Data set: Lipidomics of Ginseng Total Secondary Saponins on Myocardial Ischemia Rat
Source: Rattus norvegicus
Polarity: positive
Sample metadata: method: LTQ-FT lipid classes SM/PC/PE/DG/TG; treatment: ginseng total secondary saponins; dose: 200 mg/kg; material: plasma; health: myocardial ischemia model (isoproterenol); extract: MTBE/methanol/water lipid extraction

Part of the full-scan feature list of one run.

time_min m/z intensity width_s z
1.11 436.343 3.0e3 16 -
1.16 679.512 1.9e3 8 -
1.20 814.578 3.1e3 21 -
1.25 702.497 1.6e3 15 -
1.31 701.494 5.0e3 20 -
1.31 507.341 2.4e3 4 -
1.31 420.260 1.3e3 11 -
1.33 475.326 7.9e3 5 -
1.40 814.578 1.3e3 9 -
1.44 408.311 1.6e3 9 -
1.64 432.281 1.0e4 7 -
1.80 420.260 1.3e3 13 -
2.00 539.356 3.3e3 39 -
2.04 476.307 8.9e3 8 -
2.04 408.311 1.3e3 4 -
2.15 559.325 2.3e3 35 -
2.22 490.271 3.0e3 10 -
2.35 525.340 2.6e3 73 -
2.49 520.334 1.7e4 5 1
2.57 420.260 1.1e3 11 -
2.69 564.360 1.5e4 4 -
2.80 436.342 2.4e3 22 -
2.86 608.386 9.3e3 7 1
2.89 408.311 2.2e3 13 -
2.89 520.333 1.6e3 5 -
2.93 475.326 5.6e3 4 -
2.95 453.344 4.4e3 5 -
2.98 652.411 1.2e4 4 -
3.06 696.438 8.7e3 4 -
3.13 588.410 3.9e3 9 -
3.13 927.663 1.8e3 9 -
3.15 583.455 2.8e3 11 -
3.15 566.428 2.4e3 8 -
3.20 408.311 1.1e3 11 -
3.24 724.569 1.7e4 6 1
3.29 467.301 9.5e3 3 -
3.38 837.654 1.1e4 6 -
3.44 927.662 9.4e3 5 -
3.53 621.393 8.3e3 5 -
3.56 643.907 5.3e3 4 -
3.56 1028.551 5.0e3 4 -
3.60 665.419 1.0e4 4 -
3.62 687.432 7.7e3 3 -
3.65 420.259 1.5e3 9 -
3.69 533.326 4.9e3 4 -
3.69 731.459 4.8e3 4 -
3.76 599.548 8.9e3 7 1
3.81 816.585 1.8e3 17 -
3.94 453.344 3.8e3 5 -
4.08 517.331 4.0e3 7 -
4.13 533.326 1.4e4 4 -
4.20 453.343 3.3e3 7 -
4.90 702.497 1.6e4 24 -
4.92 810.626 1.3e4 3 -
4.99 815.581 1.4e4 21 -
5.06 517.331 1.2e4 4 -
5.09 703.500 3.1e3 5 -
5.14 837.654 3.1e3 15 -
5.16 816.584 2.8e3 8 -
5.20 512.335 1.5e4 5 -
5.23 583.454 2.0e3 15 -
5.25 505.048 2.0e3 4 -
5.27 570.930 7.6e3 5 -
5.27 503.049 5.5e3 8 -
5.27 572.927 4.8e3 4 -
5.32 446.145 9.9e3 4 -
5.32 724.569 3.9e3 20 -
5.33 588.410 1.9e3 13 -
5.37 415.169 1.3e3 6 -
5.61 504.338 4.2e3 3 -
5.65 583.455 1.8e3 18 -
5.69 504.338 4.0e3 6 -
5.74 453.344 3.5e3 8 -
5.79 566.428 1.5e3 9 -
5.81 703.501 1.3e3 10 -
5.85 588.410 2.1e3 11 -
5.88 698.544 1.8e3 22 -
5.95 473.265 5.4e3 5 -
5.95 453.167 4.1e3 6 -
5.97 437.194 6.5e3 6 -
5.97 415.212 5.4e3 6 -
6.06 453.344 2.7e3 15 -
6.16 566.428 1.5e3 6 -
6.22 638.187 6.2e3 5 -
6.23 506.333 1.5e4 5 -
6.23 511.288 1.3e4 4 -
6.32 703.500 2.6e3 29 -
6.34 724.570 4.1e3 11 -
6.39 793.599 4.2e3 76 -
6.44 552.330 6.4e3 7 -
6.45 495.405 4.8e3 5 -
6.52 701.471 1.5e3 14 -
6.73 468.309 1.5e4 7 1
6.73 588.410 4.2e3 7 -
6.73 453.343 3.4e3 7 -
6.87 495.236 1.8e4 7 -
6.87 515.333 1.2e4 8 -
6.87 457.280 9.3e3 5 -
6.90 475.331 2.0e3 4 -
6.95 490.291 8.5e3 7 -
7.08 588.410 4.6e3 12 -
7.11 786.202 1.0e4 5 -
7.19 682.619 9.4e3 4 -
7.19 510.319 7.7e3 7 -
7.19 494.312 3.5e3 6 -
7.21 512.335 7.4e3 3 -
7.21 793.598 4.9e3 16 -
7.26 837.653 8.3e3 10 -
7.28 516.306 1.8e4 8 -
7.28 724.570 7.2e3 14 1
7.29 697.541 1.2e4 33 -
7.29 494.312 9.0e3 6 -
7.29 494.303 3.1e3 7 -
7.31 680.515 1.0e4 11 -
7.36 496.340 1.0e4 5 -
7.36 928.665 5.6e3 5 -
7.43 544.323 1.0e4 6 -
7.45 521.362 6.4e3 5 -
7.78 496.286 1.4e4 5 -
7.78 496.384 1.4e4 6 -
8.27 522.296 1.6e4 11 -
8.29 522.289 1.7e4 5 -
8.29 522.423 1.6e4 7 -
8.42 529.333 1.3e4 7 -
8.55 497.344 1.2e4 8 -
8.58 570.353 1.5e4 4 -
8.58 927.662 9.9e3 14 -
8.64 793.599 1.1e4 9 -
8.66 530.358 1.7e4 6 -
8.66 618.361 1.7e4 7 -
8.86 524.072 9.1e3 7 -
9.44 567.421 1.1e4 5 -
9.49 517.371 1.7e4 8 -
9.52 560.368 1.5e4 9 -
9.66 421.262 9.5e3 6 -
9.75 566.366 1.5e4 15 -
9.76 927.660 1.7e4 7 -
9.89 471.270 1.4e4 19 -
9.95 703.499 5.4e3 10 -
9.98 682.362 1.5e4 5 -
10.14 616.394 1.7e4 7 -
10.31 811.628 9.6e3 18 -
10.32 749.448 1.3e4 7 -
10.35 604.434 1.5e4 5 -
10.35 927.661 1.2e4 14 -
10.37 496.340 1.2e4 6 -
10.37 566.419 9.4e3 8 -
10.56 421.262 9.1e3 24 -
10.59 619.481 1.6e4 7 -
10.59 637.468 1.3e4 6 -
10.60 471.270 1.8e4 14 -
10.60 448.291 1.7e4 29 -
10.60 659.983 7.7e3 5 -
10.63 593.442 1.5e4 6 -
10.65 571.429 1.0e4 5 -
10.71 520.355 7.3e3 7 -
10.74 622.444 1.5e4 5 -
10.76 992.747 1.7e4 5 -
10.76 827.440 9.3e3 9 -
10.82 849.570 1.2e4 7 -
10.82 526.483 7.8e3 5 -
10.85 483.416 1.6e4 10 -
10.92 793.599 1.6e4 6 -
11.05 821.525 1.5e4 7 -
11.16 508.457 1.4e4 7 -
11.18 772.613 7.0e3 15 -
11.19 413.259 4.8e3 5 -
11.21 496.340 1.2e4 10 -
11.22 512.467 1.2e4 6 -
11.27 817.558 9.8e3 4 -
11.28 405.300 9.6e3 8 -
11.39 602.395 7.1e3 12 -
11.42 459.322 1.4e4 7 -
11.42 478.390 8.7e3 7 -
11.42 464.374 8.2e3 7 -
11.44 559.418 7.2e3 7 -
11.46 471.270 9.4e3 13 -
11.47 719.569 1.6e4 6 -
11.49 831.575 1.5e4 11 -
11.49 826.618 6.8e3 7 -
11.63 441.189 9.4e3 4 -
11.67 793.599 1.6e4 9 -
11.67 734.533 1.2e4 11 -
16.01 680.478 1.3e4 10 -
16.09 799.590 1.7e4 5 -
16.10 762.528 1.6e4 8 -
16.52 900.802 1.5e4 8 -
16.60 943.853 1.4e4 6 -
16.62 981.868 1.4e4 6 -
16.63 896.770 1.3e4 6 -
16.71 897.774 8.8e3 4 -
16.71 899.789 8.3e3 5 -
16.72 413.267 1.4e4 5 -
16.72 1007.884 1.4e4 12 -
16.74 922.788 1.5e4 8 -
16.74 874.823 1.5e4 7 -
16.86 878.758 1.7e4 13 -
17.00 602.396 1.0e4 7 -
17.06 922.787 1.8e4 15 -
17.13 896.770 1.6e4 5 -
